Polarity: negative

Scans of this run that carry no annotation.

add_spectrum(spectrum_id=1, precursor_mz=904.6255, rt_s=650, peakList=[(904.6225, 100), (904.7458, 2), (904.9600, 1), (905.0358, 1)])

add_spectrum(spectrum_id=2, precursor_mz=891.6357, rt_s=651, peakList=[(96.9596, 1), (327.2328, 1), (818.5739, 4), (819.5768, 2), (820.5851, 2), (821.5885, 1), (891.6334, 100)])

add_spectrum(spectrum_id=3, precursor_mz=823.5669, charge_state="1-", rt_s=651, peakList=[(823.5650, 100), (823.6834, 5), (823.9452, 1)])

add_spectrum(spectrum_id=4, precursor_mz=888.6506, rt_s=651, peakList=[(96.9598, 3), (818.5724, 2), (888.6386, 52), (888.6636, 100)])

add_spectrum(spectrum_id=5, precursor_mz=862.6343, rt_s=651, peakList=[(96.9598, 4), (862.6241, 100)])

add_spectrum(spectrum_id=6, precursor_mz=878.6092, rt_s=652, peakList=[(877.6280, 1), (878.6069, 100), (878.7592, 1), (879.0000, 1)])

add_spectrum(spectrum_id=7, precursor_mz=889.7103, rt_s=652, peakList=[(96.9598, 100), (818.5734, 42), (888.1537, 22)])

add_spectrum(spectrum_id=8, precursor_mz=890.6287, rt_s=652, peakList=[(96.9597, 3), (818.5746, 2), (819.5761, 1), (820.5896, 2), (890.6209, 100)])

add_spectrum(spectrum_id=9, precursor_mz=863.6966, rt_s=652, peakList=[(96.9595, 100), (862.1831, 19)])

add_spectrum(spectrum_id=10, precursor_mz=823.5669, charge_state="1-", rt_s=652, peakList=[(823.5643, 100), (823.6821, 3), (823.9118, 1)])

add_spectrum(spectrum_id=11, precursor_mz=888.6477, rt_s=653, peakList=[(96.9597, 100)])

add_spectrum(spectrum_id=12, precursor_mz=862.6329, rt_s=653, peakList=[(96.9596, 4), (860.3116, 1), (860.5549, 1), (860.6183, 1), (860.8044, 1), (861.0823, 1), (862.6242, 100)])

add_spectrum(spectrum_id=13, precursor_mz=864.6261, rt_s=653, peakList=[(96.9596, 1), (283.2647, 1), (303.2336, 4), (508.3410, 1), (794.5737, 18), (794.7185, 1), (808.6710, 1), (864.6284, 100)])

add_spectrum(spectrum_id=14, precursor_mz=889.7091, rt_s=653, peakList=[(96.9596, 100)])

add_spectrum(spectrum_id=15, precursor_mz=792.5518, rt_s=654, peakList=[(140.0119, 3), (191.1801, 3), (196.0378, 3), (229.1962, 5), (230.1990, 3), (283.2439, 38), (283.2646, 44), (284.2469, 34), (284.2683, 33), (285.2504, 6), (285.2711, 6), (303.2332, 9), (327.2335, 50), (328.2368, 55), (329.2396, 11), (331.2646, 6), (480.3107, 13), (481.3141, 17), (482.3159, 5), (717.5948, 5), (718.5985, 4), (792.5492, 100)])

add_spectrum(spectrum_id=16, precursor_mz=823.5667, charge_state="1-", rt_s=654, peakList=[(823.5641, 100), (823.7120, 1), (823.8817, 1)])

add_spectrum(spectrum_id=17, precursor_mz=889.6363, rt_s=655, peakList=[(96.9596, 100), (887.9706, 28)])

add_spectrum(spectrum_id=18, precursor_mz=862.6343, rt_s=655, peakList=[(96.9598, 100)])

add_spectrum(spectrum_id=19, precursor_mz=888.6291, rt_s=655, peakList=[(96.9595, 4), (888.6366, 100)])

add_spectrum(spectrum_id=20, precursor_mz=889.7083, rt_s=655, peakList=[(96.9597, 100)])

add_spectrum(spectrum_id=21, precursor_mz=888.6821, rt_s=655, peakList=[(96.9597, 100)])

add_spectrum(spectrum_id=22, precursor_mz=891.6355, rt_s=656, peakList=[(96.9598, 1), (820.5879, 2), (821.5927, 1), (891.6329, 100)])

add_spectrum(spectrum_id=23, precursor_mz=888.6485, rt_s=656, peakList=[(96.9597, 100)])

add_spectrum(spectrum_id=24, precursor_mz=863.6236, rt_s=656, peakList=[(96.9598, 100), (779.5645, 29), (862.1203, 27)])

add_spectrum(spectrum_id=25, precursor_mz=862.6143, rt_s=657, peakList=[(96.9599, 100)])

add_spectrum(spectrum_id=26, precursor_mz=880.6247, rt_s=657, peakList=[(879.6103, 7), (880.3564, 1), (880.4431, 1), (880.4922, 1), (880.5546, 1), (880.6109, 100), (880.7468, 13), (880.8103, 9), (880.9153, 3), (881.0171, 2), (881.1171, 1)])

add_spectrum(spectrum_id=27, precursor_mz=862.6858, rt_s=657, peakList=[(96.9600, 2), (779.5626, 1), (861.1571, 1), (862.6894, 100)])

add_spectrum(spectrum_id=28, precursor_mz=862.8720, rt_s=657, peakList=[(96.9598, 2), (779.5613, 1), (862.8675, 100)])

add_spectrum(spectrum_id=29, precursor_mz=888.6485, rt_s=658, peakList=[(96.9597, 100)])

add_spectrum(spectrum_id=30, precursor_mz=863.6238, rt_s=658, peakList=[(96.9598, 100), (779.5630, 43)])

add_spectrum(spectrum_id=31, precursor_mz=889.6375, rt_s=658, peakList=[(96.9598, 100), (241.0038, 21), (887.9854, 22), (888.1315, 24)])

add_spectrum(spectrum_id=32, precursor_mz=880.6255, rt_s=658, peakList=[(879.6085, 5), (880.3869, 1), (880.4748, 1), (880.6402, 100), (880.7043, 14), (880.8057, 31), (881.0217, 3), (881.0848, 2)])

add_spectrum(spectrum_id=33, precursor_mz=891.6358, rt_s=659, peakList=[(96.9597, 1), (820.5882, 2), (821.5926, 1), (891.6328, 100)])

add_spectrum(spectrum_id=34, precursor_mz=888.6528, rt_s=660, peakList=[(96.9598, 2), (888.6399, 69), (888.6658, 100)])

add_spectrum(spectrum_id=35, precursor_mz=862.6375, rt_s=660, peakList=[(96.9598, 100), (419.2566, 56), (779.5618, 82)])

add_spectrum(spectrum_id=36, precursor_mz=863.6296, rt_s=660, peakList=[(96.9595, 100), (779.5603, 46)])

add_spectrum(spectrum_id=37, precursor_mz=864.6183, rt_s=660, peakList=[(96.9596, 1), (303.2333, 1), (779.5634, 1), (794.5725, 3), (864.6167, 100)])

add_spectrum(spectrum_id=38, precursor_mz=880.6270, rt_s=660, peakList=[(879.6103, 3), (880.2583, 1), (880.3919, 1), (880.5114, 1), (880.6404, 100), (880.7035, 18), (880.8099, 38), (881.0204, 2), (881.0851, 1)])

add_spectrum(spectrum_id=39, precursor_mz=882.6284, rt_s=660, peakList=[(826.6773, 1), (882.6265, 100)])

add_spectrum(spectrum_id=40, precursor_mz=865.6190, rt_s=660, peakList=[(283.2636, 1), (303.2340, 2), (779.5621, 1), (780.5635, 1), (794.5734, 6), (795.5753, 2), (808.6692, 1), (865.6172, 100)])

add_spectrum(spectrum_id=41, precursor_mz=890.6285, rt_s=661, peakList=[(96.9597, 2), (820.5894, 2), (888.9905, 1), (890.6224, 100)])

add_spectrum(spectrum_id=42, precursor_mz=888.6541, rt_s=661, peakList=[(96.9597, 2), (886.3611, 1), (888.6418, 100)])

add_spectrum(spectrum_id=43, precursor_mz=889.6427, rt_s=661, peakList=[(96.9596, 100), (887.8272, 23), (888.0350, 22)])

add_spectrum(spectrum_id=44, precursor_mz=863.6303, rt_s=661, peakList=[(96.9597, 100), (779.5637, 62)])

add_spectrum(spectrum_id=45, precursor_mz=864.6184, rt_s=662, peakList=[(96.9596, 1), (303.2338, 1), (419.2584, 1), (779.5647, 2), (780.5661, 1), (794.5738, 4), (808.6695, 1), (864.6081, 100)])

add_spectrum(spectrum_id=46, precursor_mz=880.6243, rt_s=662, peakList=[(96.9596, 100)])

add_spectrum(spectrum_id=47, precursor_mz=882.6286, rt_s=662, peakList=[(96.9597, 1), (826.6788, 1), (882.6271, 100)])

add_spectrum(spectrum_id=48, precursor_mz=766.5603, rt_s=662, peakList=[(140.0113, 5), (196.0379, 5), (205.1964, 8), (259.2434, 34), (260.2468, 8), (283.2650, 100), (284.2680, 31), (285.2706, 4), (303.2305, 85), (303.2395, 58), (303.2833, 12), (303.3053, 12), (303.3265, 7), (303.3649, 6), (304.2369, 83), (305.2400, 13), (462.3008, 6), (480.3109, 52), (481.3143, 15), (482.2688, 3), (482.3170, 3), (500.2791, 3)])

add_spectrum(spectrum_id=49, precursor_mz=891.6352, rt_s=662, peakList=[(820.5888, 1), (891.6333, 100)])

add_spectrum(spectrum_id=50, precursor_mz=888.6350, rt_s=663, peakList=[(96.9597, 100), (880.6255, 44)])

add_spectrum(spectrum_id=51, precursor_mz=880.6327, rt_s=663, peakList=[(96.9593, 100), (542.3056, 43), (570.2970, 53)])

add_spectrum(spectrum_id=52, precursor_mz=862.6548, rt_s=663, peakList=[(96.9600, 1), (779.5617, 1), (862.6540, 100)])

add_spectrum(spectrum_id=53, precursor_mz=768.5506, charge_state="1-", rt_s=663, peakList=[(140.0114, 2), (196.0376, 2), (205.1961, 2), (259.2439, 10), (260.2469, 9), (283.2644, 44), (284.2681, 35), (285.2711, 6), (303.2332, 100), (304.2368, 100), (305.2399, 18), (306.2408, 2), (463.3033, 2), (480.3106, 11), (481.3139, 15), (482.3154, 4), (768.5483, 87)])

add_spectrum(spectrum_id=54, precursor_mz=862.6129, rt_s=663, peakList=[(862.2432, 1), (862.4419, 1), (862.6043, 85), (862.6542, 100), (862.7340, 13), (862.7971, 48), (863.0060, 3), (863.0702, 2)])

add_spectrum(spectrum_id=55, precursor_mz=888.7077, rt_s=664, peakList=[(96.9598, 100)])

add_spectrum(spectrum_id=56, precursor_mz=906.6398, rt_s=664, peakList=[(905.6257, 14), (905.8092, 1), (906.6378, 100), (906.7616, 2)])

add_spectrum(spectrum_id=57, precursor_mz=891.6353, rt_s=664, peakList=[(820.5876, 1), (891.6336, 100)])

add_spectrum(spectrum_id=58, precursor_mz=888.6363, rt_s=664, peakList=[(96.9596, 100)])

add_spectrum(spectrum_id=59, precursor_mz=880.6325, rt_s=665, peakList=[(96.9596, 100), (570.2975, 86)])

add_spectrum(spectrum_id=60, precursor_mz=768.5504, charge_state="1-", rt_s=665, peakList=[(196.0376, 2), (205.1961, 2), (259.2436, 10), (260.2466, 8), (283.2646, 42), (284.2680, 37), (285.2710, 6), (303.2333, 98), (304.2368, 100), (305.2397, 19), (480.3104, 12), (481.3135, 15), (482.3172, 5), (768.5482, 90)])

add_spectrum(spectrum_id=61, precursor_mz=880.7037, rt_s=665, peakList=[(96.9599, 100), (570.2981, 75)])

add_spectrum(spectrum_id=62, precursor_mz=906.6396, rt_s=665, peakList=[(905.6259, 23), (906.5606, 1), (906.6312, 100), (906.7620, 5), (906.9996, 1), (907.0465, 1)])

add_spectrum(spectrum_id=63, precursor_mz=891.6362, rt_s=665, peakList=[(890.6339, 100), (890.7876, 2), (891.6360, 90), (891.7901, 1), (891.9664, 1)])
